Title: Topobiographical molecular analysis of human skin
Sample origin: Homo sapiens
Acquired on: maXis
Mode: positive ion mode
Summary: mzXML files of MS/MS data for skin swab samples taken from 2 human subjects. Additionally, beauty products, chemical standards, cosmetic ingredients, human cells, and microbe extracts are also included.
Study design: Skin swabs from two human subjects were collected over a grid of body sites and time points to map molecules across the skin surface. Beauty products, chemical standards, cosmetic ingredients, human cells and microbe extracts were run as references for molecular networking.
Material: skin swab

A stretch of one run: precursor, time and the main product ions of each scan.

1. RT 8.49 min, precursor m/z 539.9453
115.1115 [3620]
117.0903 [2473]
173.1536 [9999]
175.1323 [1252]
214.1549 [1708]
231.1955 [4624]
233.1748 [1900]
243.1766 [1714]
269.7190 [2411]
272.1971 [1377]
289.2379 [1620]
298.7400 [3034]
301.2158 [1539]
327.7609 [1483]

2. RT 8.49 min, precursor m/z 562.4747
153.0946 [2101]
231.1936 [2521]
269.7309 [2101]
290.2637 [2101]
337.1047 [2605]
339.7243 [2185]
539.9111 [2941]
553.9366 [3025]
554.4366 [6722]
558.8925 [3781]
559.3890 [9999]
559.8973 [4957]
560.4042 [3529]
560.9020 [3109]

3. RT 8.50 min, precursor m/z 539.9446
115.1112 [5017]
117.0909 [2494]
173.1532 [9999]
175.1327 [1639]
214.1548 [3253]
231.1948 [4439]
233.1750 [3807]
269.7184 [4029]
270.2192 [2636]
272.1957 [1836]
289.2366 [1733]
298.7407 [3190]
299.2407 [1337]
327.7609 [1346]

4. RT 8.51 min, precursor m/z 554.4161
115.1116 [953]
173.1530 [1662]
214.1544 [1077]
231.1944 [1015]
243.1760 [1310]
272.6994 [964]
301.2160 [924]
542.3895 [1588]
542.8908 [3566]
543.3959 [1872]
550.9051 [7377]
551.4062 [9999]
551.9069 [9315]
552.4080 [2126]

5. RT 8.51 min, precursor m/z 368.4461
111.1203 [1859]
128.9476 [2212]
148.1246 [1947]
244.0986 [1770]
319.9254 [1947]
366.1385 [9999]

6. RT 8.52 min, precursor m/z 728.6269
133.0896 [3030]
134.0450 [2525]
177.1071 [2424]
205.1400 [2322]
215.1488 [2827]
233.1747 [2726]
239.1938 [2322]
253.2960 [2827]
271.2675 [2525]
337.1037 [4643]
433.3217 [2322]
711.5606 [9999]
712.5635 [8281]
726.5557 [4442]

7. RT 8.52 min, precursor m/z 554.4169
115.1122 [607]
173.1528 [1146]
214.1547 [1119]
231.1952 [633]
272.1990 [607]
369.2620 [553]
542.3911 [1526]
542.8928 [1806]
543.3918 [1866]
543.8961 [620]
550.9046 [5423]
551.4048 [9999]
551.9058 [6153]
552.4102 [1359]

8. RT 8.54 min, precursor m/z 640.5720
177.1144 [3091]
215.1606 [1588]
221.1400 [1760]
223.1482 [1073]
253.2890 [1374]
297.3112 [1459]
301.2247 [1030]
341.3444 [2233]
371.2270 [2104]
385.3691 [1331]
394.3009 [1202]
623.5108 [9999]
624.5093 [5967]
625.5184 [1931]

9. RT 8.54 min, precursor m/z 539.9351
115.1116 [2296]
117.0912 [5369]
173.1528 [9999]
214.1598 [2802]
231.1948 [4982]
233.1753 [3423]
243.1759 [2218]
251.1847 [2296]
269.7191 [3737]
270.2171 [2180]
272.1993 [4280]
298.7396 [2569]
327.7611 [2607]
405.3192 [2335]

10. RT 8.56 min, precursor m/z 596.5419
145.0676 [1250]
215.1723 [1154]
262.2571 [1202]
265.9695 [1298]
269.2435 [1634]
309.6995 [1202]
327.2002 [2453]
339.2481 [1875]
341.3394 [2788]
385.3640 [1875]
389.8799 [1298]
579.4835 [9999]
580.4853 [7693]
581.4848 [1490]

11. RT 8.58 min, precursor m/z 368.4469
196.9652 [961]
283.1638 [913]
284.8894 [961]
366.1368 [9999]

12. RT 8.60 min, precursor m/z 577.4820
115.1159 [4066]
145.0604 [2118]
173.1524 [6436]
231.1996 [2203]
241.1967 [2203]
251.1817 [2288]
298.7368 [2203]
564.4352 [2203]
568.9333 [9999]
569.4359 [8048]
569.9231 [2795]
571.4211 [3981]
572.4203 [2372]
575.4684 [2288]

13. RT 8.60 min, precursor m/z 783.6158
115.1122 [951]
116.1150 [519]
117.0895 [519]
173.1563 [619]
231.1944 [663]
233.1732 [965]
234.1869 [576]
445.3083 [490]
451.3471 [562]
780.5946 [5517]
781.0969 [9999]
781.1938 [562]
781.5970 [2607]
782.0988 [1758]

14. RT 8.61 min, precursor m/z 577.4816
115.1118 [2312]
117.0901 [2815]
173.1546 [3869]
175.1310 [2312]
231.1956 [4824]
233.1764 [3115]
241.2013 [2563]
269.7208 [4221]
298.7463 [2160]
568.9313 [9999]
569.4356 [9545]
569.9366 [4221]
571.4142 [2964]
571.9116 [5629]

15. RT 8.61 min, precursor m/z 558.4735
117.0891 [4644]
118.0900 [7145]
143.0773 [7501]
175.1310 [8217]
191.0064 [7145]
255.1549 [9999]
306.9136 [7145]
309.2755 [8927]
365.1299 [8217]
477.3452 [6784]
519.3395 [8927]
555.4372 [6074]
556.4323 [6074]
556.4683 [6784]

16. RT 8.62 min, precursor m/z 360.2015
105.0338 [2241]
106.0358 [453]
163.0754 [9999]
164.0799 [1531]
165.0764 [410]
191.0257 [517]
192.9485 [474]
208.9190 [453]
284.0679 [410]
294.2163 [517]

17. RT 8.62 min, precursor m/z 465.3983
89.0598 [584]
126.1365 [584]
133.0855 [888]
141.1623 [660]
151.0938 [507]
157.1007 [635]
177.1110 [888]
195.1213 [3274]
196.1251 [558]
297.3107 [609]
447.4037 [9999]
448.4078 [2385]
449.4088 [888]
463.3789 [558]

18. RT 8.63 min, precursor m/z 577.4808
115.1124 [2002]
117.0906 [1555]
173.1534 [4159]
231.1943 [1740]
269.7172 [1205]
298.7415 [1127]
299.2449 [739]
327.7590 [1729]
568.9344 [9999]
569.4373 [7183]
569.9384 [2138]
570.4374 [826]
571.4114 [2478]
571.9125 [1729]

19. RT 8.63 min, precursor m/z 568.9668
115.1116 [4442]
117.0905 [3957]
173.1538 [9999]
214.1556 [3334]
231.1949 [4723]
233.1734 [5693]
243.1758 [4236]
269.7187 [2917]
270.2200 [2776]
289.2374 [3402]
298.7410 [4651]
301.7182 [2708]
327.7612 [4791]
328.2611 [4306]

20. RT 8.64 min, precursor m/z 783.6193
115.1100 [732]
117.0908 [1964]
173.1542 [2427]
233.1771 [629]
313.2019 [424]
330.2344 [449]
356.7773 [552]
371.2403 [552]
772.0822 [603]
772.5800 [783]
780.5947 [9999]
781.0966 [9779]
781.5985 [4570]
782.1009 [3261]

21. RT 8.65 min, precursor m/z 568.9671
115.1119 [3543]
117.0901 [3565]
173.1540 [9999]
174.1574 [2296]
231.1958 [5031]
233.1734 [2057]
241.1999 [1990]
243.1758 [2275]
269.7195 [5777]
270.2227 [3719]
289.2359 [2384]
291.2172 [1794]
298.7399 [4813]
328.2606 [1837]

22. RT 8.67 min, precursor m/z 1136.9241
99.0776 [5208]
115.1134 [8333]
117.0920 [4791]
173.1545 [9999]
231.1968 [5832]
405.3245 [7080]
465.4494 [5414]
709.5237 [4167]
786.8392 [4373]
996.5499 [4167]
1119.8436 [5623]
1120.8320 [2707]

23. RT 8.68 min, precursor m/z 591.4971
101.0904 [1865]
153.1242 [1865]
173.1542 [7386]
175.1312 [2537]
579.4022 [1940]
579.8967 [3358]
582.3881 [2165]
582.9487 [7312]
583.4522 [5821]
587.9169 [2687]
588.4188 [5073]
588.9093 [9999]
589.4069 [5000]
589.9109 [2239]

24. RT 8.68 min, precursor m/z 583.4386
115.1115 [596]
173.1531 [983]
214.1558 [622]
243.1752 [498]
272.1981 [540]
301.2180 [557]
571.4103 [1251]
571.9117 [1595]
572.4162 [871]
579.9252 [6489]
580.4275 [9999]
580.9293 [6468]
581.4296 [2408]
581.9308 [498]

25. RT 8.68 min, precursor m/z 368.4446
181.1037 [2327]
214.9770 [1896]
225.8830 [1810]
285.1381 [1638]
295.7053 [2070]
366.1369 [9999]
366.3355 [2587]

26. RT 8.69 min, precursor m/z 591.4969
117.0888 [4895]
173.1514 [3265]
231.1965 [2584]
579.3950 [2176]
579.8993 [7143]
582.4309 [1836]
582.9489 [9999]
583.4510 [3401]
583.9438 [5304]
587.9078 [3265]
588.4163 [8364]
588.9097 [7683]
589.3988 [5644]
589.8707 [2448]

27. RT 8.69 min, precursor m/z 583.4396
115.1116 [629]
173.1536 [941]
214.1539 [567]
243.1772 [646]
272.1979 [821]
301.2182 [536]
571.4106 [826]
571.9137 [1235]
572.4127 [624]
579.9255 [6492]
580.4280 [9999]
580.9278 [6299]
581.4293 [1844]
581.9313 [689]

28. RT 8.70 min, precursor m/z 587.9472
90.9782 [5293]
115.1127 [8824]
173.1510 [5881]
214.1565 [5489]
231.1943 [5293]
252.1753 [5293]
277.2204 [7453]
568.9413 [6665]
579.4047 [9999]
579.9039 [7844]
582.9554 [8432]
583.4473 [6273]
584.9009 [6665]
584.9600 [6665]

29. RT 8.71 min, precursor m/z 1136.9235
115.1116 [8232]
117.0899 [6028]
157.1256 [3087]
173.1517 [9999]
179.9763 [3823]
231.1944 [7647]
232.2037 [3381]
289.2433 [3676]
521.3553 [4265]
559.2562 [3087]
582.4064 [3381]
870.5317 [3087]
1084.8595 [3234]
1119.8218 [6912]

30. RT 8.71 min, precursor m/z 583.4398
115.1115 [455]
173.1531 [1148]
185.1332 [523]
214.1553 [1011]
243.1775 [768]
272.1970 [623]
330.2359 [480]
571.4111 [914]
571.9135 [1464]
572.4151 [906]
579.9239 [5000]
580.4271 [9999]
580.9275 [5816]
581.4300 [2186]

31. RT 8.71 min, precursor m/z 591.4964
117.0910 [2639]
173.1511 [5625]
227.2001 [3404]
272.6973 [1875]
280.1843 [1875]
568.9249 [2570]
571.9277 [2153]
579.4081 [2361]
582.9497 [6529]
583.4525 [3055]
587.9127 [2361]
588.4133 [9999]
588.9141 [4584]
589.4173 [6807]

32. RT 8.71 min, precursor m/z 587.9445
117.0910 [2611]
148.9170 [2342]
173.1543 [4862]
272.7105 [2611]
289.2432 [3152]
308.1061 [2431]
365.1377 [3152]
501.3241 [2522]
579.3961 [9999]
579.9072 [6214]
580.4056 [5583]
582.9537 [5044]
583.4547 [2431]
584.4156 [4862]

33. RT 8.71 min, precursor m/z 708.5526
327.0761 [2234]
365.1353 [5122]
383.1437 [4604]
384.1459 [1237]
401.2399 [962]
439.2045 [3059]
440.2050 [1993]
441.2127 [962]
495.2712 [1683]
496.2677 [1065]
607.3947 [1855]
663.4528 [9999]
664.4561 [3986]
665.4694 [1340]

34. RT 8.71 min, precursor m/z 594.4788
115.1096 [1542]
117.0913 [1542]
171.1374 [1625]
173.1529 [1374]
227.2009 [7250]
228.2055 [3667]
251.1219 [1417]
582.9553 [2458]
590.8918 [1583]
591.3907 [3750]
591.4621 [9999]
591.9662 [8876]
592.4645 [4499]
592.9667 [1792]

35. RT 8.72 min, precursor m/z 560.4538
115.0749 [2066]
115.1121 [4958]
117.0904 [4628]
173.1546 [9999]
174.1559 [1467]
175.1327 [5766]
176.1363 [1301]
231.1962 [2749]
233.1766 [4648]
291.2160 [3366]
292.2203 [992]
349.2578 [2086]
407.3044 [1301]
465.3406 [1590]

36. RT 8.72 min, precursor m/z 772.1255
115.1120 [3377]
173.1544 [9999]
175.1321 [2548]
231.1961 [4458]
233.1809 [2993]
270.7276 [2738]
291.2176 [2738]
298.7374 [3886]
327.7628 [4331]
356.7828 [3439]
357.2812 [2676]
414.8295 [3058]
463.3667 [2548]
582.4022 [2485]

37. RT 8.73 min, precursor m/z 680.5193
251.0489 [1467]
327.0779 [3789]
337.1077 [1955]
365.1377 [3325]
383.1427 [5600]
384.1455 [1052]
439.2068 [4106]
440.2036 [1492]
495.2676 [2372]
496.2650 [1076]
607.3868 [1345]
663.4534 [9999]
664.4561 [5746]
665.4602 [1784]

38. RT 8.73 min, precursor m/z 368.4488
129.9859 [1495]
325.1957 [1150]
366.1433 [9999]

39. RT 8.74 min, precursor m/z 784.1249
115.1120 [971]
117.0902 [801]
173.1529 [1959]
231.1952 [1270]
233.1752 [350]
365.1362 [367]
429.2816 [299]
772.5837 [542]
773.0828 [322]
780.5946 [5606]
781.0968 [9999]
781.5969 [6260]
782.0962 [2314]
782.5983 [660]

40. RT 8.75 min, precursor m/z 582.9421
115.1111 [472]
173.1537 [994]
214.1557 [490]
243.1749 [592]
272.1960 [1135]
301.2180 [358]
359.2544 [353]
571.4118 [1576]
571.9137 [1329]
572.4188 [631]
579.9258 [9364]
580.4274 [9999]
580.9278 [5341]
581.4297 [1143]

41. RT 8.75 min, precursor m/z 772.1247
115.1107 [6686]
173.1529 [9999]
174.1551 [2253]
175.1317 [4014]
231.1946 [8239]
233.1726 [2535]
241.1966 [2816]
291.2263 [3028]
330.2393 [2535]
347.2787 [3802]
405.3207 [4155]
443.8389 [2675]
686.0063 [2675]
686.4478 [2887]

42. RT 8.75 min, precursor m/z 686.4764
107.0855 [6000]
133.1029 [6000]
188.1403 [7001]
214.1513 [5248]
252.0563 [6249]
267.1281 [7250]
285.2452 [5497]
300.3039 [6498]
358.0413 [5751]
365.2551 [5000]
406.0047 [5248]
441.2124 [5497]
469.8729 [6000]
666.4565 [9999]

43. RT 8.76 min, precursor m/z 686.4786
141.1150 [7030]
142.1656 [6755]
146.1231 [6216]
158.9624 [5948]
214.1497 [5948]
215.1702 [6487]
227.1455 [7298]
231.1979 [5676]
302.7101 [6755]
308.2630 [6755]
328.0882 [7298]
359.2538 [5948]
438.8186 [5948]
665.4581 [9999]

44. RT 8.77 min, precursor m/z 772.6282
115.1107 [5171]
117.0898 [3125]
173.1544 [9999]
231.1959 [3183]
233.1756 [2500]
269.7203 [3693]
270.2232 [3693]
289.2350 [2727]
291.2188 [2727]
298.7389 [4318]
328.2610 [3067]
347.2773 [2954]
365.7911 [3012]
770.5241 [2785]

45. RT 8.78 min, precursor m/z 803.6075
112.0863 [2158]
141.1135 [9999]
142.1171 [1307]
143.1047 [1003]
147.1029 [729]
280.1842 [729]
365.1387 [1003]
382.2778 [760]
430.2936 [729]
439.2086 [1155]
495.2668 [2705]
733.4982 [2462]
733.5692 [760]
734.5085 [2522]

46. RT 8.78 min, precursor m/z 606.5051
105.0707 [4153]
117.0939 [4306]
173.1508 [6152]
251.2005 [3844]
272.1984 [3538]
307.1331 [3691]
405.3161 [4153]
414.8254 [3844]
597.9562 [7382]
598.4596 [4153]
598.9586 [9999]
600.9271 [6612]
601.4402 [4461]
604.3933 [4306]

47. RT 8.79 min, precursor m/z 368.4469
213.1239 [1792]
243.0684 [2548]
332.3260 [1982]
365.1334 [1416]
366.1353 [9999]

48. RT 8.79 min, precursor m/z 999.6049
95.0874 [551]
196.0038 [630]
332.1158 [604]
337.1045 [9999]
338.1073 [1444]
339.1143 [1155]
358.2070 [630]
517.0313 [604]
519.3530 [630]
661.8221 [604]
667.3370 [551]
685.4306 [1391]
686.4399 [709]
686.6368 [604]

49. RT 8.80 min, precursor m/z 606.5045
115.1131 [2721]
117.0904 [2868]
173.1543 [7280]
175.1293 [3677]
231.1952 [2279]
233.1765 [2721]
243.1773 [2279]
269.7197 [5591]
327.7562 [5149]
597.9536 [9116]
598.4570 [9999]
598.9578 [4708]
600.4338 [3824]
600.9380 [2648]

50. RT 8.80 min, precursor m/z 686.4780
230.1065 [4761]
231.1058 [4523]
313.9614 [4523]
349.9170 [4761]
360.2681 [5000]
397.2076 [4761]
494.8472 [5952]
497.2769 [5238]
521.9886 [5238]
575.5084 [5238]
596.7535 [4761]
665.4528 [9999]
672.9984 [5000]
684.5733 [5714]

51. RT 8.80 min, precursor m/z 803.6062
112.0871 [1866]
131.0716 [845]
141.1129 [9999]
365.1298 [986]
439.2022 [845]
440.1982 [845]
495.2620 [1795]
496.2685 [1444]
497.2738 [986]
507.2812 [880]
663.4409 [1514]
733.5007 [2712]
765.3793 [845]
801.5400 [951]

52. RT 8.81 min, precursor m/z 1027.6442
106.0716 [545]
184.0909 [419]
243.1644 [398]
345.8010 [398]
365.1356 [9999]
365.1855 [671]
366.1376 [2096]
495.2659 [796]
496.2627 [503]
553.3334 [461]
685.4362 [1321]
686.4419 [713]
687.4371 [713]
889.9253 [503]

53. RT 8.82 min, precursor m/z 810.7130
145.1221 [9999]
146.1272 [557]
217.1801 [3789]
218.1833 [987]
289.2375 [5244]
290.2416 [1311]
361.2957 [1239]
362.2952 [413]
433.3534 [1625]
434.3488 [413]
505.4049 [1355]
577.4643 [629]
793.6379 [961]
794.6473 [547]

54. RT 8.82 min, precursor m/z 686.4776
109.0635 [5452]
117.0897 [7953]
152.1097 [5000]
160.1027 [5226]
189.1152 [4773]
192.0685 [5681]
231.1573 [5000]
241.1350 [5908]
244.1576 [4773]
257.0767 [4773]
442.2217 [7271]
665.4684 [7953]
666.4654 [9999]
671.4728 [5000]

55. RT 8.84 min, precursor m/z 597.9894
115.1113 [5197]
117.0897 [2738]
141.1116 [2182]
173.1535 [9999]
175.1293 [3730]
214.1576 [2342]
231.1946 [5039]
233.1725 [2222]
241.1985 [3056]
243.1768 [3016]
269.7191 [6825]
270.2220 [2301]
291.2222 [2182]
298.7409 [5358]

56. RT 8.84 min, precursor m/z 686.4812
130.0789 [6215]
143.1059 [7563]
175.1311 [5674]
201.1645 [5674]
205.2057 [8645]
261.1218 [5943]
284.8896 [8107]
318.8915 [5943]
383.1492 [6215]
384.1422 [9183]
440.2027 [5674]
570.3313 [5943]
665.4670 [9999]
666.4613 [9183]

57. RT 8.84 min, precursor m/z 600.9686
115.1120 [4790]
117.0909 [3152]
173.1533 [9804]
214.1542 [3506]
231.1950 [5561]
233.1742 [3601]
241.1995 [3664]
243.1747 [3022]
269.7177 [4982]
298.7396 [3664]
301.2137 [2959]
597.9583 [9999]
598.4576 [8134]
598.9607 [8715]

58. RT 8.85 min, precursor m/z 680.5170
251.0474 [1359]
307.1097 [701]
327.0785 [5903]
328.0807 [1041]
365.1374 [799]
383.1413 [9999]
384.1435 [2234]
439.2036 [7665]
440.2085 [1588]
495.2675 [3144]
496.2674 [1315]
663.4539 [9496]
664.4589 [4807]
665.4591 [1117]

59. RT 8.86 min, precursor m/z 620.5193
115.1127 [2546]
173.1541 [2796]
251.1640 [1490]
301.8981 [1553]
611.9670 [6151]
612.4723 [2360]
612.9720 [1739]
616.9265 [3168]
617.4323 [9999]
617.4822 [3415]
617.9412 [7021]
618.4147 [2484]
618.4847 [1925]
618.9224 [2858]

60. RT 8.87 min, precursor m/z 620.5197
115.1120 [2191]
173.1521 [3483]
231.1987 [2248]
597.9839 [2248]
598.4438 [1966]
608.9224 [2640]
609.4143 [2078]
611.9709 [4496]
612.4769 [4156]
616.9383 [5223]
617.4365 [9999]
617.9343 [5166]
618.4392 [2977]
618.9210 [2303]
